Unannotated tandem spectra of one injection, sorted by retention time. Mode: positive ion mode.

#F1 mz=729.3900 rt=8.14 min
strong (>30%): 670.337
medium (5-30%): 669.400 671.315

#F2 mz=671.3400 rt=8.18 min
strong (>30%): 369.184 370.187 371.190 558.211 559.214 614.274 615.276 671.340
medium (5-30%): 181.026 182.030 245.095 246.098 283.110 284.113 313.121 314.124 315.126 557.208 613.269
weak (<5%): 189.032 227.047 502.148

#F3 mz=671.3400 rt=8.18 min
strong (>30%): 614.355 615.205
medium (5-30%): 370.195 558.243 613.546
weak (<5%): 369.228 559.229

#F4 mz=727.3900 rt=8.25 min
strong (>30%): 613.270 669.334 727.384
medium (5-30%): 369.185
weak (<5%): 102.979 129.935 133.947 178.863 192.895 210.221 400.236 474.682 557.219 631.434

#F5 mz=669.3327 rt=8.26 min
strong (>30%): 313.121 369.184 557.208 613.271 669.334
medium (5-30%): 181.027 245.094 283.110
weak (<5%): 189.032 227.047 339.172 353.188 383.199 501.145

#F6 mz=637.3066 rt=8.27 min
strong (>30%): 525.181 581.244
medium (5-30%): 337.025 393.087 637.307
weak (<5%): 469.119

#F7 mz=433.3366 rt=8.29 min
strong (>30%): 163.117 205.106 206.112 223.139
medium (5-30%): 162.111 191.112 204.100 372.311 373.316
weak (<5%): 133.084 134.091 136.106 163.095 164.101 190.106 192.096 414.321 415.330

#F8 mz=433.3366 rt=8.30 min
strong (>30%): 223.139 401.292
medium (5-30%): 205.110 206.088 373.302 400.354 414.356 415.329
weak (<5%): 372.318

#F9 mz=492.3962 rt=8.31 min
strong (>30%): 136.138 154.975 179.125 190.203 273.172 279.233 297.990 433.273 446.019

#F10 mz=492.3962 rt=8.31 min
strong (>30%): 432.482 433.443 434.419 447.319 473.438 474.424 475.334
medium (5-30%): 157.088 165.133 362.339 404.100 407.039 431.405 446.374 447.972 455.432 456.394 457.350 464.103 464.958 482.901 483.559

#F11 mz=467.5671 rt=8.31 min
strong (>30%): 120.081 121.087 167.093
weak (<5%): 168.097

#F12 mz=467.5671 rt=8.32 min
strong (>30%): 167.055 449.529
medium (5-30%): 120.071 121.070
weak (<5%): 168.064 420.820 448.497

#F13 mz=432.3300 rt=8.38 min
strong (>30%): 166.067 222.090 400.273 414.331
medium (5-30%): 120.132 204.076 205.084 372.280 386.450 399.304 413.314 415.175
weak (<5%): 133.145 162.045 371.311

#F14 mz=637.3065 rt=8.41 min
strong (>30%): 525.181 581.244
medium (5-30%): 337.025 393.088 637.306
weak (<5%): 469.118

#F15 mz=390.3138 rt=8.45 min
strong (>30%): 336.362 354.329 372.287
weak (<5%): 319.311 337.354 355.133

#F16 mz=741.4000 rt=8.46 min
strong (>30%): 627.285 683.348 741.401
medium (5-30%): 369.184
weak (<5%): 571.218 599.257 655.320 684.345

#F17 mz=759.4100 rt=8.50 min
strong (>30%): 283.264 401.210 701.359
medium (5-30%): 133.086 241.063 245.094 284.267 371.199
weak (<5%): 184.073 301.156

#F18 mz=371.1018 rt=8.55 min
strong (>30%): 266.999 285.010 355.070
medium (5-30%): 149.045 281.052 299.062
weak (<5%): 146.093 268.980 339.039

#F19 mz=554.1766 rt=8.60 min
strong (>30%): 371.178 537.477
medium (5-30%): 173.206 315.290 326.303 394.382 456.297 469.104 473.131 491.327 494.451 495.555 496.555 501.967 512.246 519.312 535.724 536.459
weak (<5%): 253.236 355.305 511.405 518.339

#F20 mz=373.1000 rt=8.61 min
strong (>30%): 268.997 283.264 287.007 357.069
medium (5-30%): 267.000 268.000 283.050 284.267 285.010 286.011
weak (<5%): 151.041 301.058

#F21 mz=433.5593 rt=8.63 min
strong (>30%): 133.110
weak (<5%): 114.089 377.101 414.734

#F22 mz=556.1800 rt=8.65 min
strong (>30%): 371.098 373.187 537.829 538.556 539.353
medium (5-30%): 313.273 372.328 456.976 470.954 493.495 495.484 496.359 497.417 498.511 520.669 521.319 524.134 526.650
weak (<5%): 295.166 352.317 443.864 492.723

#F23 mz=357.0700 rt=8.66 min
strong (>30%): 267.977 268.992
medium (5-30%): 267.025 270.052 270.989 284.888 285.979 286.965 339.280 341.050
weak (<5%): 283.344 288.062 297.261 298.951 311.160 321.258 325.233 329.303 340.210 355.185

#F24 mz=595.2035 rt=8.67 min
strong (>30%): 535.033 536.154 537.214 576.472 577.414
medium (5-30%): 141.098 453.135 463.263 495.294 509.290 521.361 523.128 533.134 549.195 551.104 553.209 559.100 563.453 578.394 579.161 586.140 587.146

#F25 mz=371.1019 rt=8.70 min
strong (>30%): 267.000 285.010 355.071
medium (5-30%): 146.093 149.045 281.052 299.062
weak (<5%): 104.071 160.109 268.979 339.038

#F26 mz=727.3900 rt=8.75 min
strong (>30%): 667.271 669.378
medium (5-30%): 235.229 361.332 427.294 471.201 505.397 511.567 591.564 597.453 599.342 606.626 642.731 649.407 652.525 671.265 682.031 683.542 695.711 701.755 705.560 709.481

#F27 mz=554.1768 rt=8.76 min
strong (>30%): 371.113 536.310 537.330
medium (5-30%): 269.198 279.218 287.276 298.062 396.095 426.330 469.038 492.209 493.489 494.355 496.450 510.354 517.424 519.341 534.301 535.326 545.729
weak (<5%): 480.255 509.522

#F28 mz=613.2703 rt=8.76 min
strong (>30%): 313.121 557.208 613.271
medium (5-30%): 181.027 227.048 245.095 283.110 369.184 501.146
weak (<5%): 175.016 189.032 239.048 257.058 297.126 327.137

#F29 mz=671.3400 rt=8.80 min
strong (>30%): 369.184 370.187 371.189 558.211 559.213 614.274 615.276 671.339
medium (5-30%): 181.027 182.030 245.095 246.098 283.110 284.113 313.121 314.124 315.127 557.206 613.270
weak (<5%): 189.031 384.203 502.149

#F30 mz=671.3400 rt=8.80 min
strong (>30%): 614.359 615.203
medium (5-30%): 370.177 558.233 613.551
weak (<5%): 369.174 559.219

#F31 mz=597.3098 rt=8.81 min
strong (>30%): 100.888 190.910 284.337 300.786 338.239 339.242 443.369 455.138 459.260 565.202 566.200 573.634 584.485
medium (5-30%): 94.004 228.234 376.046

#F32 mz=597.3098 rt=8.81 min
strong (>30%): 455.188 536.393 537.331 539.337 579.376
medium (5-30%): 219.090 297.133 319.136 340.194 341.164 387.283 465.483 467.293 477.932 538.175 540.303 553.371 554.428 555.268 560.530 563.070 578.400

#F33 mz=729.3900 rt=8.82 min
strong (>30%): 669.304 670.297
medium (5-30%): 473.139 573.498 599.449 609.198 613.377 614.311 643.512 644.257 671.202 692.038 693.224 697.555 710.531 711.443
weak (<5%): 297.323 455.297 657.470 672.843 703.224 712.479

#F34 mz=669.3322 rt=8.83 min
strong (>30%): 313.121 369.184 557.207 613.270 669.334
medium (5-30%): 181.026 245.094 283.110
weak (<5%): 189.032 227.047 339.173 353.189 383.199 501.145

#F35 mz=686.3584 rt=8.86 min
strong (>30%): 496.285 503.373
medium (5-30%): 102.013 230.015 373.010 385.980 458.268 569.452 583.633 655.702

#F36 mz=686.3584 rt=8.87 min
strong (>30%): 627.295 668.581 669.609
medium (5-30%): 243.212 431.003 477.509 496.328 600.999 605.140 609.740 628.373 629.276 650.281 651.350 667.424
weak (<5%): 287.318 372.165 384.161 573.411 618.141 630.324 664.086

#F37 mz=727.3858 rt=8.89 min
strong (>30%): 667.400 669.193 724.161 727.379
medium (5-30%): 203.019 365.104 367.092 450.300 471.241 482.530 490.437 495.815 503.375 539.058 599.878 623.273 643.551 665.152 681.370 701.955 709.321 710.628

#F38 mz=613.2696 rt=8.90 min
strong (>30%): 313.121 557.207 613.271
medium (5-30%): 181.027 245.094 283.110 369.184 501.146
weak (<5%): 189.031 227.047 239.047 257.058 297.125 327.136

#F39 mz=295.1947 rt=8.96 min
strong (>30%): 277.210
medium (5-30%): 123.102 137.179 151.136 159.127 177.172 179.172 207.051 217.207 235.128 237.162 239.222 249.188 253.218 259.219 263.268 267.216
weak (<5%): 153.137 155.141 171.164 221.063 233.218

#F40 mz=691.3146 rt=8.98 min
strong (>30%): 606.292 631.452 633.247 673.584 674.539
medium (5-30%): 184.119 226.192 353.261 435.121 481.215 541.168 548.637 603.412 630.334 634.446 635.393 647.252 649.324 653.101 655.496 672.732 682.580

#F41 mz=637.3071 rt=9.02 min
strong (>30%): 525.181 581.243
medium (5-30%): 337.025 393.087 637.302
weak (<5%): 353.188 469.118

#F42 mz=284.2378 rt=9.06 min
strong (>30%): 224.263 266.273 267.156
medium (5-30%): 123.002 143.119 166.040 177.113 178.144 199.069 199.874 210.134 226.177 227.024 238.123 239.967 242.160 249.292 250.275 252.256 256.241
weak (<5%): 185.080 196.193

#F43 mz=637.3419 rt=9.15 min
strong (>30%): 353.189 581.288 637.345
medium (5-30%): 165.032 241.063 297.126 393.088 525.160 525.226 581.216
weak (<5%): 229.100 239.084 337.025

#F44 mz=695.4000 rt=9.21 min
strong (>30%): 637.343 695.395
medium (5-30%): 581.280
weak (<5%): 353.186

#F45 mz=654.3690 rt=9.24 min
strong (>30%): 637.359
weak (<5%): 436.175 569.261 578.393 594.231 596.588 598.295 618.329 635.889 638.266

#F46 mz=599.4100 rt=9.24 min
strong (>30%): 219.175 220.178 221.181
medium (5-30%): 133.086 313.120 543.192
weak (<5%): 117.090 123.044 177.112 185.043 239.121 283.151 369.186 372.179 387.942 393.679 461.232 487.127 520.935 560.333

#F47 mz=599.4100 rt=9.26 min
strong (>30%): 219.141 220.126 221.147 581.535 582.377
medium (5-30%): 525.254 526.308 543.240 580.446
weak (<5%): 469.236 482.960 514.127 539.175 541.130 544.154 563.289

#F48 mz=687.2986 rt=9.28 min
strong (>30%): 387.150 575.175 631.237
medium (5-30%): 198.993 331.087 519.112 687.300
weak (<5%): 239.048 245.095

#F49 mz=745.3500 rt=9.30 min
strong (>30%): 727.648 728.575
medium (5-30%): 387.243 395.678 412.471 445.038 446.442 521.152 531.197 557.359 642.040 660.292 663.042 685.223 686.374 687.348 689.351 701.477 702.524 709.412 710.189 719.633

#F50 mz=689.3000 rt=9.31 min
strong (>30%): 389.147 577.172 633.235
medium (5-30%): 198.993 200.990 331.087 333.084 387.150 388.153 521.109 575.175 576.177 632.240 689.298
weak (<5%): 239.047 332.090 520.116 631.235

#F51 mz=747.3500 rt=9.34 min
strong (>30%): 730.381
medium (5-30%): 251.773 687.468 688.616 704.255 729.589 739.281
weak (<5%): 333.999 335.092 341.324 373.388 469.356 547.426 632.351 689.565 711.184 723.524 731.217 733.940

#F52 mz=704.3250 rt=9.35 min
strong (>30%): 687.249
medium (5-30%): 545.265
weak (<5%): 601.463 619.139 644.108 646.214 695.224

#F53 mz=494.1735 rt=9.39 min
strong (>30%): 283.264
medium (5-30%): 95.086
weak (<5%): 93.125 104.053 162.909 169.818 204.762 255.189 326.077 342.996 347.397 430.499 470.821 481.805

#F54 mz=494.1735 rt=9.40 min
strong (>30%): 477.342
medium (5-30%): 283.183 434.173 445.033 475.475 476.339
weak (<5%): 123.069 285.340 327.196 342.394 364.146 409.339 431.007 433.264 435.194 436.208 437.146 450.347 451.267 452.256 457.500 458.420

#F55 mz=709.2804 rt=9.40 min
strong (>30%): 709.281
medium (5-30%): 651.322
weak (<5%): 463.165

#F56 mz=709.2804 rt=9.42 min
strong (>30%): 651.309
medium (5-30%): 649.292 652.348 659.370 691.552
weak (<5%): 678.497 692.499

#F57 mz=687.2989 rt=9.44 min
strong (>30%): 387.150 575.174 631.237
medium (5-30%): 198.993 331.087 519.111 687.299
weak (<5%): 239.047

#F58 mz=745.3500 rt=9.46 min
strong (>30%): 727.446 728.511
medium (5-30%): 660.417 684.745 685.634 687.245
weak (<5%): 313.157 314.308 357.308 367.160 499.310 503.307 615.278 647.101 655.355 659.399 661.363 663.307 669.505 683.412 701.164 709.128

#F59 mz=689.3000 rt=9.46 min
strong (>30%): 389.147 577.172 633.236
medium (5-30%): 184.074 198.992 200.990 333.084 387.151 388.153 521.110 576.176 632.242 689.297
weak (<5%): 147.118 189.032 239.046 331.088 332.089 575.171

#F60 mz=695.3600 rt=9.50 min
strong (>30%): 184.074
medium (5-30%): 117.941 185.078 336.401 375.267 457.192
weak (<5%): 93.069 229.942 248.898 294.172 301.269

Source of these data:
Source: Homo sapiens
Mass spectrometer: LTQ Velos ETD
Study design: Cerebrospinal fluid from patients with undiagnosed diseases, their relatives and a reference population of people with no known metabolic disease was analysed by lipidomics and metabolomics. Each patient is compared against the reference population to find outlying metabolites and lipids.
Sample: clinical group: reference population, no known metabolic disease; method: LC-MS/MS lipidomics, positive mode; material: cerebrospinal fluid
Study: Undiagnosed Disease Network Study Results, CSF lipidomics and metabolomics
